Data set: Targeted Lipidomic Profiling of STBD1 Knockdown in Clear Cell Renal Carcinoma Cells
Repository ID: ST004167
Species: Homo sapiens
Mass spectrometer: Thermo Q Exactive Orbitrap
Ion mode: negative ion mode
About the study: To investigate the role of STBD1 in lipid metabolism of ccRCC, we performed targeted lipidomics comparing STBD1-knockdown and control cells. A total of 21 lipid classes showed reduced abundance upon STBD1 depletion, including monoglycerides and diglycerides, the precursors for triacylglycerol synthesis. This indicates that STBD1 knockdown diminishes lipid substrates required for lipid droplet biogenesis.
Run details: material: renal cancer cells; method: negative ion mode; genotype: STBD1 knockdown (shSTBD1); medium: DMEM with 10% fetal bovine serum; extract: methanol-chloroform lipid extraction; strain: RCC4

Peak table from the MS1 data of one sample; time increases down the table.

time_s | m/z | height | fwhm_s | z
842 | 1168.586 | 3.7e4 | 11 | -
842 | 396.891 | 3.3e4 | 33 | -
842 | 576.865 | 2.9e4 | 13 | -
842 | 499.364 | 2.8e4 | 11 | -
842 | 249.964 | 2.8e4 | 11 | -
842 | 390.903 | 2.7e4 | 11 | -
842 | 674.486 | 2.5e4 | 16 | -
842 | 244.888 | 2.2e4 | 20 | -
844 | 806.619 | 1.0e5 | 8 | 1
844 | 724.873 | 6.6e4 | 162 | -
844 | 762.679 | 6.5e4 | 8 | -
844 | 886.608 | 6.2e4 | 8 | -
844 | 221.154 | 5.2e4 | 11 | -
844 | 469.914 | 4.7e4 | 82 | -
844 | 211.097 | 4.0e4 | 10 | -
844 | 498.914 | 3.9e4 | 15 | -
844 | 746.648 | 3.6e4 | 11 | -
844 | 776.543 | 3.4e4 | 8 | -
844 | 251.164 | 3.3e4 | 8 | -
844 | 254.926 | 3.3e4 | 11 | -
844 | 400.910 | 3.2e4 | 13 | -
844 | 984.690 | 3.2e4 | 21 | -
844 | 228.160 | 2.9e4 | 13 | -
844 | 322.905 | 2.6e4 | 13 | -
844 | 269.176 | 2.5e4 | 11 | -
845 | 714.845 | 5.5e4 | 164 | -
845 | 1037.780 | 3.5e4 | 16 | -
845 | 716.843 | 2.5e4 | 62 | -
848 | 830.593 | 1.3e4 | 81 | -
850 | 948.776 | 2.2e4 | 20 | -
850 | 776.815 | 1.9e4 | 36 | -
850 | 754.573 | 1.6e4 | 7 | -
852 | 648.854 | 2.5e4 | 95 | -
855 | 657.890 | 1.2e4 | 10 | -
856 | 248.984 | 3.0e4 | 198 | -
856 | 589.902 | 1.6e4 | 85 | -
858 | 836.645 | 8.0e4 | 7 | 1
858 | 739.659 | 7.4e4 | 7 | -
858 | 758.587 | 3.2e4 | 7 | -
858 | 805.581 | 1.5e4 | 93 | -
860 | 982.794 | 1.1e5 | 8 | 1
860 | 974.765 | 2.9e4 | 5 | -
860 | 903.727 | 1.6e4 | 6 | -
860 | 762.774 | 1.4e4 | 82 | -
860 | 741.863 | 1.4e4 | 81 | -
861 | 708.652 | 1.2e5 | 6 | -
861 | 876.708 | 8.7e4 | 8 | 1
861 | 708.828 | 2.4e4 | 69 | -
861 | 566.903 | 2.0e4 | 56 | -
861 | 440.890 | 1.4e4 | 85 | -
861 | 784.830 | 1.4e4 | 15 | -
861 | 918.807 | 1.4e4 | 61 | -
861 | 464.879 | 1.2e4 | 59 | -
863 | 764.639 | 1.0e5 | 6 | -
863 | 998.780 | 5.3e4 | 7 | 1
863 | 785.540 | 5.3e4 | 6 | -
863 | 650.646 | 5.2e4 | 6 | -
863 | 980.770 | 4.0e4 | 10 | 1
863 | 782.832 | 3.5e4 | 174 | -
863 | 537.901 | 2.9e4 | 102 | -
863 | 778.559 | 1.9e4 | 6 | -
863 | 370.887 | 1.8e4 | 18 | -
863 | 789.549 | 1.7e4 | 20 | -
863 | 624.866 | 1.4e4 | 48 | -
863 | 267.161 | 1.4e4 | 31 | -
863 | 522.915 | 1.3e4 | 23 | -
863 | 596.840 | 1.2e4 | 13 | -
865 | 1008.809 | 1.0e5 | 8 | 1
865 | 840.790 | 2.0e4 | 82 | -
865 | 663.847 | 1.8e4 | 103 | -
865 | 232.915 | 1.6e4 | 23 | -
865 | 420.898 | 1.4e4 | 72 | -
865 | 529.870 | 1.4e4 | 18 | -
865 | 643.851 | 1.4e4 | 81 | -
865 | 220.877 | 1.3e4 | 20 | -
865 | 928.836 | 1.3e4 | 15 | -
865 | 493.242 | 1.2e4 | 36 | -
866 | 844.803 | 1.6e4 | 10 | -
868 | 740.680 | 2.0e4 | 7 | 1
868 | 672.860 | 1.6e4 | 49 | -
870 | 1006.785 | 1.8e4 | 18 | -
870 | 1012.775 | 1.4e4 | 7 | -
871 | 725.643 | 1.2e5 | 7 | 1
871 | 822.629 | 8.6e4 | 7 | 1
871 | 742.573 | 5.6e4 | 7 | -
871 | 744.573 | 5.5e4 | 7 | -
871 | 824.771 | 3.6e4 | 100 | -
871 | 842.666 | 2.8e4 | 7 | 1
871 | 776.640 | 1.2e4 | 7 | -
873 | 574.850 | 1.5e4 | 67 | -
878 | 869.715 | 1.3e4 | 98 | -
880 | 669.620 | 7.6e4 | 7 | 1
880 | 851.789 | 2.2e4 | 80 | -
880 | 632.809 | 1.3e4 | 41 | -
880 | 652.804 | 1.2e4 | 21 | -
885 | 1039.795 | 3.5e4 | 11 | 1
885 | 1013.780 | 2.2e4 | 11 | -
885 | 970.749 | 1.7e4 | 30 | 1
886 | 988.774 | 2.9e4 | 8 | -
886 | 1010.825 | 2.8e4 | 7 | 1
886 | 1014.787 | 2.3e4 | 15 | 1
888 | 700.639 | 8.7e4 | 7 | 1
888 | 710.668 | 7.1e4 | 8 | -
888 | 799.754 | 5.3e4 | 7 | -
888 | 727.658 | 2.8e4 | 7 | -
889 | 938.761 | 1.8e4 | 7 | -
889 | 438.875 | 1.2e4 | 97 | -
891 | 670.629 | 7.5e4 | 7 | -
891 | 944.733 | 6.8e4 | 18 | 1
891 | 680.657 | 5.1e4 | 7 | -
891 | 697.648 | 2.9e4 | 7 | -
893 | 918.717 | 2.9e4 | 20 | 1
893 | 1421.947 | 1.8e4 | 30 | 1
893 | 1012.722 | 1.7e4 | 20 | 1
893 | 511.854 | 1.7e4 | 51 | -
893 | 402.885 | 1.2e4 | 110 | -
894 | 758.587 | 1.1e5 | 5 | -
894 | 756.588 | 1.0e5 | 7 | -
894 | 924.668 | 3.8e4 | 10 | 1
894 | 506.862 | 1.5e4 | 31 | -
894 | 642.838 | 1.5e4 | 84 | -
894 | 798.808 | 1.3e4 | 76 | -
894 | 358.861 | 1.3e4 | 77 | -
894 | 531.884 | 1.3e4 | 53 | -
894 | 964.773 | 1.2e4 | 8 | -
896 | 836.645 | 1.5e5 | 7 | 1
896 | 564.821 | 1.2e4 | 64 | -
896 | 721.805 | 1.2e4 | 48 | -
899 | 1089.016 | 1.7e4 | 7 | 1
899 | 784.830 | 1.5e4 | 61 | -
903 | 662.831 | 1.5e4 | 98 | -
903 | 835.801 | 1.2e4 | 10 | -
904 | 982.785 | 3.8e4 | 8 | 1
904 | 1008.801 | 3.3e4 | 10 | 1
904 | 1371.935 | 3.0e4 | 12 | 1
904 | 1074.814 | 1.5e4 | 10 | -
908 | 1397.950 | 6.9e4 | 11 | 1
908 | 1419.931 | 2.8e4 | 11 | 1
909 | 741.674 | 6.8e4 | 7 | -
909 | 830.762 | 1.3e4 | 28 | -
911 | 426.849 | 1.4e4 | 36 | -
911 | 616.771 | 1.2e4 | 58 | -
913 | 1423.966 | 1.3e5 | 10 | 1
913 | 1445.947 | 4.3e4 | 10 | 1
913 | 1514.939 | 1.9e4 | 8 | -
913 | 763.577 | 1.8e4 | 18 | -
914 | 867.716 | 1.3e4 | 47 | -
916 | 1471.963 | 3.9e4 | 11 | 1
916 | 1042.818 | 1.8e4 | 12 | -
916 | 734.498 | 1.7e4 | 92 | -
916 | 1041.810 | 1.5e4 | 8 | -
916 | 585.831 | 1.3e4 | 79 | -
916 | 565.835 | 1.3e4 | 29 | -
917 | 1449.981 | 1.0e5 | 11 | 1
917 | 1385.952 | 1.6e4 | 8 | 1
917 | 1539.948 | 1.5e4 | 10 | -
917 | 281.213 | 1.3e4 | 64 | -
919 | 764.772 | 1.3e4 | 80 | -
921 | 1411.967 | 2.4e4 | 10 | 1
921 | 1434.950 | 1.4e4 | 10 | -
921 | 1497.978 | 1.4e4 | 18 | -
921 | 630.812 | 1.2e4 | 95 | -
924 | 966.791 | 3.3e4 | 7 | -
924 | 1437.980 | 2.3e4 | 11 | -
924 | 271.155 | 1.4e4 | 67 | -
926 | 946.748 | 1.8e4 | 18 | -
926 | 449.856 | 1.2e4 | 61 | -
927 | 1373.950 | 5.0e4 | 11 | 1
927 | 1395.931 | 2.5e4 | 7 | 1
929 | 1489.935 | 3.1e4 | 10 | 1
929 | 212.911 | 1.2e4 | 15 | -
931 | 1421.947 | 7.2e4 | 10 | 1
931 | 1641.894 | 1.2e4 | 8 | -
931 | 832.607 | 1.2e4 | 18 | -
931 | 973.768 | 1.2e4 | 10 | -
932 | 1447.963 | 1.4e5 | 11 | 1
932 | 1515.950 | 4.9e4 | 11 | 1
932 | 1583.940 | 2.8e4 | 9 | -
932 | 1505.921 | 2.0e4 | 13 | 1
932 | 1652.931 | 1.4e4 | 6 | -
934 | 1541.965 | 5.4e4 | 10 | 1
934 | 1609.954 | 2.2e4 | 10 | 1
934 | 493.242 | 1.9e4 | 84 | -
934 | 243.124 | 1.8e4 | 36 | -
934 | 1573.906 | 1.4e4 | 13 | -
934 | 208.098 | 1.3e4 | 60 | -
935 | 1473.978 | 1.5e5 | 10 | 1
935 | 673.482 | 3.9e4 | 186 | -
935 | 1010.816 | 2.9e4 | 7 | 1
935 | 1531.937 | 2.9e4 | 11 | 1
935 | 1090.887 | 2.2e4 | 7 | -
935 | 826.768 | 1.5e4 | 67 | -
935 | 1599.923 | 1.5e4 | 7 | 1
935 | 972.764 | 1.4e4 | 21 | -
935 | 354.914 | 1.4e4 | 28 | -
935 | 1558.938 | 1.3e4 | 18 | -
935 | 1080.858 | 1.3e4 | 7 | -
935 | 216.132 | 1.3e4 | 57 | -
935 | 1076.847 | 1.2e4 | 8 | -
937 | 647.467 | 5.5e4 | 199 | -
